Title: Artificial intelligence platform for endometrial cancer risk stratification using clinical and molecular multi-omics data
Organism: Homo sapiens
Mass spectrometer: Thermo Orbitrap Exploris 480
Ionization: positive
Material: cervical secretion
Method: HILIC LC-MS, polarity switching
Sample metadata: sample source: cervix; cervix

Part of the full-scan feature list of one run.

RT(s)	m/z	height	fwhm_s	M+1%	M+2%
26	435.368	2.9e6	3	-	-
26	460.293	2.3e6	3	22	-
26	413.323	1.8e6	4	24	-
26	401.266	9.5e5	3	-	-
26	465.248	8.5e5	3	-	-
26	367.335	7.9e5	3	24	-
26	459.265	7.7e5	3	-	-
26	525.252	6.6e5	3	44	15
26	481.222	4.0e5	3	-	-
26	389.095	2.9e5	3	-	-
26	781.548	2.6e5	3	-	-
26	361.294	2.5e5	3	-	-
27	407.336	3.3e6	3	-	-
27	457.349	3.1e6	3	-	-
27	385.292	2.5e6	3	-	-
27	473.323	1.3e6	3	-	-
27	445.291	1.2e6	4	-	-
27	357.147	7.3e5	3	-	-
27	371.162	6.4e5	3	-	-
27	387.136	6.1e5	3	-	-
27	373.121	5.7e5	3	-	-
27	627.534	4.6e5	3	-	-
27	466.280	2.3e5	3	-	-
27	184.001	1.7e6	3	-	-
27	207.017	1.3e6	3	-	-
28	468.389	3.2e6	3	-	-
28	517.350	1.2e6	5	-	-
29	348.256	3.2e6	3	-	-
29	78.835	1.9e6	3	-	-
29	721.504	1.5e6	3	-	-
29	81.839	1.5e6	3	-	-
29	73.941	3.5e6	3	-	-
29	513.349	3.3e6	3	-	-
29	512.415	3.2e6	3	-	-
29	442.405	3.2e6	3	-	-
29	251.047	2.9e6	4	-	-
29	670.467	2.9e6	3	-	-
29	679.449	2.9e6	3	-	-
29	315.253	2.9e6	3	-	-
29	422.378	2.5e6	3	-	-
29	371.101	2.4e6	3	-	-
29	477.464	2.4e6	3	-	-
29	383.331	2.0e6	3	-	-
29	203.128	1.9e6	3	-	-
29	485.318	1.8e6	3	-	-
29	410.435	1.5e6	3	-	-
29	299.062	1.5e6	3	-	-
29	339.289	1.2e6	4	-	-
29	470.435	1.1e6	3	-	-
29	226.691	6.9e5	3	-	-
30	203.086	3.5e6	3	-	-
30	566.439	2.9e6	3	-	-
30	443.271	2.8e6	2	-	-
30	535.362	1.3e6	3	-	-
30	613.482	1.1e6	3	-	-
31	547.269	3.5e6	3	-	-
31	286.253	2.7e6	3	-	-
31	480.365	2.7e6	3	-	-
31	263.128	2.5e6	3	-	-
31	169.170	1.5e6	4	-	-
31	262.253	2.0e6	7	-	-
33	326.305	3.4e6	3	-	-
33	212.201	3.0e6	6	-	-
33	579.544	2.7e6	3	-	-
33	401.341	2.5e6	5	-	-
33	418.368	2.0e6	9	-	-
33	240.232	2.0e6	4	-	-
33	228.232	1.9e6	8	-	-
33	234.185	1.8e6	5	-	-
33	558.487	3.5e6	4	-	-
33	458.347	3.3e6	3	-	-
33	189.164	3.0e6	7	-	-
33	209.154	3.0e6	4	-	-
33	117.070	2.7e6	10	-	-
33	337.285	2.6e6	5	-	-
33	308.295	2.5e6	6	-	-
33	97.101	2.0e6	6	-	-
33	342.264	1.8e6	5	-	-
33	203.180	1.3e6	3	-	-
34	141.127	3.4e6	3	-	-
34	97.065	3.3e6	7	-	-
34	173.132	3.2e6	7	-	-
34	451.390	3.2e6	6	-	-
34	300.290	3.2e6	3	-	-
34	177.164	3.1e6	7	-	-
34	80.050	3.1e6	3	-	-
34	151.112	3.0e6	9	-	-
34	231.211	2.9e6	9	-	-
34	127.112	2.9e6	3	-	-
34	151.148	2.8e6	5	-	-
34	177.127	2.8e6	14	-	-
34	111.081	2.8e6	11	-	-
34	575.514	2.7e6	7	-	-
34	167.143	2.7e6	5	-	-
34	159.117	2.6e6	12	-	-
34	133.086	2.5e6	3	-	-
34	369.347	2.4e6	2	-	-
34	271.227	2.1e6	3	-	-
34	393.320	2.0e6	5	-	-
34	191.179	1.9e6	3	-	-
